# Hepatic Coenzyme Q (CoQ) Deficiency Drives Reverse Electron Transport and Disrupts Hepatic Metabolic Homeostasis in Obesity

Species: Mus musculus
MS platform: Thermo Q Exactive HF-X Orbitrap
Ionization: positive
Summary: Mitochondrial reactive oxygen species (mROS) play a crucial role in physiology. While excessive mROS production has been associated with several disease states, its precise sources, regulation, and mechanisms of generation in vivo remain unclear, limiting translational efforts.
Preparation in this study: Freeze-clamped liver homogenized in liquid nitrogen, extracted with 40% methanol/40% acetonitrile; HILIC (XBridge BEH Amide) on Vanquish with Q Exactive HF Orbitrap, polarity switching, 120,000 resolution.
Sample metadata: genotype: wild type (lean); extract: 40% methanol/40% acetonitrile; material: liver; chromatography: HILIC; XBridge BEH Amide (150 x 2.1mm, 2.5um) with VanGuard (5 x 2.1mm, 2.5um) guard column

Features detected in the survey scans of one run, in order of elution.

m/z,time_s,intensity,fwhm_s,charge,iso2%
182.025,193,2.1e4,8,-,-
273.167,193,2.1e4,139,-,-
204.016,193,1.8e4,92,-,-
316.002,193,1.6e4,46,-,-
132.102,194,4.8e4,12,-,-
368.946,194,3.3e4,28,-,-
144.950,194,3.2e4,43,-,-
172.944,194,2.4e4,27,-,-
308.886,194,2.4e4,27,-,-
137.984,194,1.9e4,34,-,-
102.034,194,1.8e4,111,-,-
141.983,194,1.8e4,89,-,-
339.971,194,1.6e4,36,-,-
174.039,196,4.5e4,8,-,-
214.954,196,3.2e4,41,-,-
152.057,196,3.1e4,8,-,-
227.035,196,2.7e4,31,-,-
299.970,196,1.9e4,63,-,-
279.942,196,1.8e4,31,-,-
250.949,196,1.7e4,27,-,-
160.076,197,1.8e5,10,1,-
177.007,197,9.2e4,141,-,-
426.988,197,4.9e4,31,-,-
365.157,197,3.9e4,88,-,-
177.102,197,3.6e4,10,-,-
350.896,197,3.0e4,27,-,-
213.970,197,2.5e4,36,-,-
345.988,197,2.2e4,36,-,-
198.951,197,1.9e4,30,-,-
502.974,197,1.9e4,30,-,-
137.046,199,1.9e5,6,-,-
291.070,199,1.1e5,6,-,-
268.893,199,6.5e4,28,-,-
310.904,199,5.3e4,28,-,-
362.929,199,4.8e4,31,-,-
320.918,199,4.5e4,28,-,-
307.044,199,3.5e4,6,-,-
269.088,199,2.9e4,6,-,-
460.963,199,2.1e4,28,-,-
334.865,199,2.0e4,25,-,-
217.069,199,1.9e4,7,-,-
202.922,200,1.3e5,31,-,-
99.532,200,4.1e4,119,-,-
166.052,200,3.4e4,104,-,-
146.118,200,2.9e4,16,-,-
318.900,200,1.6e4,27,-,-
344.985,201,1.9e5,40,-,-
297.991,201,1.4e5,102,1,-
296.957,201,7.2e4,38,-,-
145.979,201,6.5e4,91,-,-
280.926,201,2.2e4,35,-,-
392.907,201,2.2e4,24,-,-
374.858,201,2.0e4,24,-,-
384.977,201,1.9e4,26,-,-
286.943,203,7.8e4,31,-,-
181.982,203,5.4e4,85,-,-
183.025,203,3.1e4,54,-,-
182.026,203,2.8e4,10,-,-
180.032,203,1.7e4,53,-,-
304.970,203,1.6e4,16,-,-
430.126,204,9.1e4,10,1,35
250.941,204,7.5e4,66,-,-
264.126,204,3.8e4,8,-,-
307.161,204,1.8e4,83,-,-
252.940,205,7.0e4,63,-,-
253.176,205,3.5e4,66,-,-
326.967,205,2.1e4,11,-,-
140.033,205,1.8e4,24,-,-
164.007,207,1.3e5,55,-,-
374.995,207,4.2e4,13,-,-
368.978,207,3.4e4,14,-,-
154.947,207,1.9e4,76,-,-
346.931,207,1.7e4,10,-,-
292.992,209,1.8e5,11,1,-
130.086,209,1.3e5,6,-,-
252.015,209,7.5e4,10,-,-
232.971,209,6.8e4,11,-,-
170.013,209,5.1e4,9,-,-
156.985,209,4.4e4,11,-,-
240.999,209,3.7e4,7,-,-
280.992,209,3.3e4,7,-,-
120.982,209,3.2e4,62,-,-
332.984,209,3.1e4,13,-,-
316.953,209,2.9e4,11,-,-
195.012,209,2.7e4,10,-,-
140.991,209,2.2e4,39,-,-
328.001,209,2.0e4,9,-,-
356.978,209,1.9e4,10,-,-
286.975,209,1.8e4,10,-,-
230.034,209,1.7e4,6,-,-
115.087,209,1.7e4,34,-,-
215.969,209,1.6e4,7,-,-
211.039,210,1.1e5,9,-,-
229.000,210,1.1e5,9,-,-
250.981,210,5.9e4,11,-,-
138.055,210,5.7e4,7,-,-
323.002,210,5.6e4,9,-,-
168.979,210,4.3e4,9,-,-
189.007,210,4.3e4,9,-,-
152.949,210,4.1e4,82,-,-
